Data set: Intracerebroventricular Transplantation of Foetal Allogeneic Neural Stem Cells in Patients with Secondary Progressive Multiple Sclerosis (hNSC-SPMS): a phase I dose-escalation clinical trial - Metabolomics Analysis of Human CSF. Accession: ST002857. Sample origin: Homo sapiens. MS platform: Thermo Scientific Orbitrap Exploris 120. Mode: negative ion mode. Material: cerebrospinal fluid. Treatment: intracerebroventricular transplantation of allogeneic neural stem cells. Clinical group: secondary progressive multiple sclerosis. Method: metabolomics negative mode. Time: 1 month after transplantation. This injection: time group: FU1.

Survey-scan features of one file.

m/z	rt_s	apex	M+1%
582.863	49	1.0e5	-
686.813	49	9.7e4	-
492.906	49	8.6e4	-
145.062	49	7.7e4	-
438.922	49	7.6e4	-
566.832	49	7.3e4	-
176.984	49	6.9e4	-
272.958	50	1.2e6	-
392.938	50	7.5e5	-
376.907	50	6.2e5	-
218.950	50	5.1e5	-
378.922	50	4.7e5	-
220.945	50	3.5e5	-
564.874	50	3.4e5	-
612.797	50	3.2e5	-
340.945	50	3.2e5	-
588.835	50	3.0e5	-
484.887	50	2.5e5	-
446.910	50	2.1e5	-
566.890	50	1.9e5	-
506.832	50	1.8e5	-
324.914	50	1.8e5	-
230.947	50	1.8e5	-
436.907	50	1.7e5	-
694.800	50	1.7e5	-
354.904	50	1.5e5	-
392.881	50	1.5e5	-
440.860	50	1.5e5	-
244.906	50	1.3e5	-
652.789	50	1.3e5	-
498.845	50	1.2e5	-
474.884	50	1.2e5	-
710.831	50	1.2e5	-
514.876	50	1.0e5	-
840.756	50	9.9e4	-
410.904	50	9.6e4	-
512.882	50	9.6e4	-
312.914	50	9.3e4	-
426.935	50	8.0e4	-
101.061	50	7.9e4	-
710.774	50	7.4e4	-
792.776	50	7.2e4	-
774.727	50	6.9e4	-
544.887	50	6.7e4	-
330.898	50	6.6e4	-
352.945	50	9.6e5	-
100.986	50	6.1e5	-
256.927	50	4.5e5	-
416.899	50	4.3e5	-
334.896	50	3.9e5	-
482.871	50	3.5e5	-
188.939	50	3.3e5	-
444.894	50	3.1e5	-
522.864	50	2.9e5	-
258.942	50	2.6e5	-
286.916	50	2.4e5	-
546.825	50	1.9e5	-
326.909	50	1.9e5	-
288.932	50	1.6e5	-
206.950	50	1.4e5	-
364.907	50	1.3e5	-
468.855	50	1.2e5	-
432.873	50	1.1e5	-
824.725	50	1.1e5	-
508.848	50	9.7e4	-
758.753	50	7.5e4	-
450.897	50	7.2e4	-
734.735	50	7.1e4	-
270.942	50	1.3e6	-
190.955	50	1.1e6	3
310.935	50	1.1e6	6
162.960	50	9.9e5	-
228.932	50	8.0e5	-
338.930	50	7.2e5	-
296.919	50	3.9e5	-
400.868	50	3.3e5	-
268.924	50	2.7e5	-
294.904	50	2.5e5	-
362.891	50	2.4e5	-
402.884	50	1.8e5	-
304.940	50	1.8e5	-
208.921	50	1.7e5	-
173.104	50	1.7e5	-
408.912	50	1.5e5	-
328.901	50	1.3e5	-
718.761	50	1.2e5	-
92.928	50	1.2e5	-
344.932	50	1.2e5	-
574.820	50	1.1e5	-
750.766	50	1.1e5	-
368.893	50	1.0e5	-
394.896	50	9.9e4	-
538.837	50	9.1e4	-
246.898	50	8.1e4	-
412.920	50	6.6e4	-
264.926	50	6.6e4	-
244.963	50	3.4e5	-
168.973	50	1.5e5	-
178.934	50	1.1e5	-
350.870	50	7.9e4	-
182.923	50	7.7e4	-
94.925	50	7.7e4	-
248.914	50	7.6e4	-
396.888	50	7.5e4	-
262.929	51	2.0e5	-
74.962	51	1.7e5	-
138.999	51	8.7e4	-
416.842	51	7.2e4	-
330.917	51	6.9e4	-
312.893	51	6.8e4	-
220.919	51	6.5e4	-
290.924	51	1.0e5	-
222.937	51	3.0e5	-
180.926	51	2.2e5	-
122.968	51	2.0e5	-
140.978	51	1.1e5	-
150.962	51	8.3e4	-
434.865	51	7.0e4	-
148.044	52	8.8e4	-
224.934	52	9.8e4	-
180.067	53	1.5e6	10
151.026	53	4.2e5	-
262.070	53	1.7e5	-
248.054	53	1.6e5	-
202.049	53	8.6e4	-
243.062	54	4.6e5	-
131.071	54	2.4e5	-
279.039	54	1.9e5	-
212.090	54	5.6e5	9
198.075	54	4.5e5	8
170.080	54	3.3e5	-
252.083	54	1.4e5	-
238.067	54	1.1e5	-
283.164	54	6.8e4	-
188.046	54	1.0e5	-
96.970	54	1.5e5	-
134.895	55	6.6e5	-
136.892	55	1.9e5	-
102.957	55	1.5e5	-
170.082	55	8.7e4	-
195.906	56	7.8e4	-
135.895	57	7.2e4	-
194.906	58	5.4e5	-
162.893	59	7.6e4	-
98.025	59	1.4e5	-
71.014	60	1.1e5	-
68.014	63	1.4e5	-
83.025	64	3.7e5	-
129.056	65	8.6e5	6
113.024	66	8.4e4	-
230.013	67	2.2e5	9
172.994	68	1.3e5	-
98.025	71	1.4e5	-
164.072	72	1.4e6	10
246.075	72	6.8e4	12
232.059	72	8.3e4	13
96.960	72	1.9e5	-
177.968	74	1.1e5	-
115.051	76	8.3e4	-
188.972	76	1.3e5	-
98.025	77	1.6e5	-
96.970	77	1.3e5	-
147.045	79	7.3e4	-
159.015	79	2.7e5	-
144.999	79	1.5e5	-
98.025	80	1.4e5	-
126.965	81	4.7e5	-
98.025	81	1.4e5	-
98.025	84	1.4e5	-
144.999	84	1.5e5	-
86.025	84	9.0e4	-
236.992	86	1.2e5	-
144.999	87	1.4e5	-
222.977	88	1.2e5	-
177.968	88	1.4e5	-
144.999	89	1.5e5	-
158.979	89	1.5e5	-
172.994	90	8.2e5	-
102.957	91	9.9e4	-
177.968	92	1.4e5	-
98.025	93	1.5e5	-
172.994	93	7.9e5	-
144.999	94	1.4e5	-
98.025	96	1.4e5	-
75.009	100	1.8e5	-
98.025	100	1.4e5	-
102.957	100	1.0e5	-
113.024	100	9.2e4	-
92.928	101	8.8e4	-
74.025	102	1.5e5	-
84.991	102	1.1e5	-
98.025	103	1.4e5	-
203.023	104	4.4e5	-
173.995	104	1.5e5	18
102.957	104	1.5e5	-
188.013	104	1.4e5	-
240.982	104	1.2e5	-
269.013	105	2.1e5	-
254.997	105	2.0e5	-
283.029	105	1.5e5	-
174.956	105	6.8e4	-
172.994	105	1.2e6	4
188.972	105	3.6e5	6
158.979	105	2.6e5	16
134.047	105	1.7e5	-
144.999	105	1.4e5	-
189.007	105	3.8e5	-
277.060	105	8.2e4	-
241.083	105	7.0e4	-
202.029	106	1.7e5	-
247.119	106	1.2e5	-
217.003	106	9.1e5	7
235.974	106	4.7e5	-
211.084	106	3.0e5	-
220.960	106	1.7e5	-
236.971	106	2.4e5	-
151.043	106	1.1e5	-
222.956	106	7.8e4	-
188.972	107	3.9e5	-
271.070	107	3.1e5	12
212.002	107	2.9e5	-
126.905	107	2.3e5	-
221.958	107	1.9e5	-
85.030	107	1.2e5	-
201.113	107	1.1e5	-
331.079	107	1.0e5	-
375.166	107	9.7e4	-
317.063	107	7.7e4	-
345.094	107	6.7e4	-
199.098	107	7.3e4	-
177.968	107	2.2e5	-
174.955	107	1.0e5	-
143.071	107	8.5e4	-
238.077	107	9.2e5	-
234.976	107	6.0e5	7
224.062	107	5.5e5	22
261.134	107	2.8e5	-
180.055	107	2.2e5	-
264.035	107	1.7e5	-
247.045	107	1.4e5	-
165.837	107	1.3e5	-
163.840	107	1.1e5	-
237.016	107	8.5e4	-
261.061	107	8.4e4	-
164.034	107	8.3e4	-
157.087	108	4.4e5	7
541.266	108	3.6e5	-
171.048	108	1.5e5	-
227.041	108	1.1e5	-
151.040	108	1.0e5	-
360.239	108	1.0e5	-
176.970	108	7.3e4	-
167.020	108	1.1e6	-
178.067	108	2.8e5	-
539.250	108	2.6e5	-
213.026	108	2.2e5	-
160.936	108	1.8e5	-
149.010	108	1.5e5	-
207.012	108	1.5e5	-
168.020	108	9.0e4	-
191.056	108	8.7e4	-
182.010	108	8.0e4	-
168.989	108	9.5e5	-
183.005	108	7.0e5	7
212.979	108	4.3e5	-
107.038	108	1.5e5	-
169.087	108	1.3e5	-
213.015	108	8.5e4	-
525.271	108	8.2e4	-
159.103	108	5.9e5	-
215.129	108	3.7e5	-
185.075	108	2.4e5	-
165.056	108	1.8e5	-
287.150	108	1.4e5	-
255.124	108	1.2e5	-
263.628	108	8.0e4	-
221.082	109	1.3e6	-
183.103	109	3.5e5	11
192.083	109	2.0e5	-
275.150	109	8.1e4	-
285.171	109	6.9e4	-
196.025	109	6.6e4	-
214.145	109	7.5e5	-
227.129	109	1.6e5	15
255.631	109	1.4e5	-
257.139	109	1.1e5	-
213.113	109	1.0e5	-
162.020	109	8.3e4	-
199.090	109	7.9e4	-
283.155	109	6.6e4	-
236.096	109	6.5e5	-
417.213	109	2.3e5	-
269.140	109	1.2e5	-
197.020	109	1.2e5	-
239.129	109	1.0e5	-
225.008	110	9.2e5	-
239.092	110	7.3e5	-
241.073	110	6.0e5	29
148.040	110	5.0e5	9
301.166	110	4.2e5	18
278.995	110	2.6e5	-
245.139	110	2.1e5	-
226.007	110	1.4e5	-
192.067	110	1.2e5	-
193.090	110	6.9e4	-
253.145	110	7.4e5	15
229.145	110	5.6e5	15
497.167	110	4.7e5	26
173.118	110	3.8e5	-
249.078	110	3.7e5	25
115.076	110	3.4e5	-
149.061	110	2.5e5	-
359.171	110	1.6e5	-
289.166	110	9.2e4	-
243.124	110	7.4e4	-
431.229	110	4.4e5	-
371.190	110	3.9e5	-
162.046	110	2.3e5	-
180.056	110	2.2e5	-
241.145	110	2.0e5	20
225.113	110	1.6e5	-
163.025	110	1.5e5	-
225.062	110	1.4e5	-
519.149	110	1.2e5	-
197.118	110	1.1e5	-
215.033	110	9.1e4	-
228.161	110	1.2e6	12
255.088	110	5.9e5	21
243.070	110	3.6e5	-
157.069	110	1.7e5	-
207.051	110	1.5e5	-
303.145	110	1.3e5	-
207.103	110	1.0e5	-
219.088	110	9.8e4	-
206.082	110	7.8e4	-
277.075	110	7.2e4	-
397.206	110	7.0e4	-
221.085	110	6.7e4	-
230.140	111	7.3e5	-
216.124	111	5.1e5	-
170.119	111	2.5e5	-
185.082	111	1.4e5	-
307.053	111	9.9e4	-
375.040	111	6.9e4	-
213.026	111	1.3e6	-
167.020	111	4.3e5	-
369.174	111	2.7e5	22
228.041	111	1.8e5	-
448.307	111	1.0e5	-
209.082	111	9.3e4	-
94.981	111	7.9e4	-
262.096	111	7.8e4	-
285.134	111	8.1e5	16
162.056	111	6.5e5	-
175.080	111	2.2e5	-
363.060	111	1.4e5	-
316.185	111	1.3e5	-
583.256	111	1.3e5	-
380.051	111	7.4e4	-
237.044	111	7.3e4	-
273.098	111	7.3e4	-
525.220	111	7.3e4	-
243.160	111	1.4e6	-
353.032	111	2.9e5	-
225.008	111	2.4e5	-
301.041	111	2.0e5	-
355.029	111	1.3e5	-
253.108	111	7.4e4	-
231.088	111	6.9e4	-
321.068	111	6.8e4	-
249.153	112	1.8e5	-
211.061	112	1.7e5	-
146.966	112	1.0e5	-
119.947	112	7.9e4	-
317.047	112	6.6e4	-
339.003	112	4.1e5	22
175.062	112	3.9e5	-
300.048	112	1.4e5	-
201.113	112	1.3e5	-
93.001	112	1.2e5	-
343.140	112	1.0e5	-
263.060	112	9.8e4	-
211.134	112	9.6e4	-
185.118	112	8.1e5	12
300.044	112	2.8e5	-
377.022	112	1.9e5	-
162.020	112	1.7e5	-
242.078	112	1.1e5	-
297.134	112	1.0e5	-
343.125	112	8.5e4	-
223.101	112	7.3e4	-
373.187	112	6.7e4	-
222.070	112	6.6e4	-
447.134	112	1.4e6	-
103.040	112	4.2e5	-
345.050	112	3.1e5	-
283.110	112	1.4e5	-
279.048	112	1.2e5	-
153.056	112	1.0e5	-
116.972	112	7.7e4	-
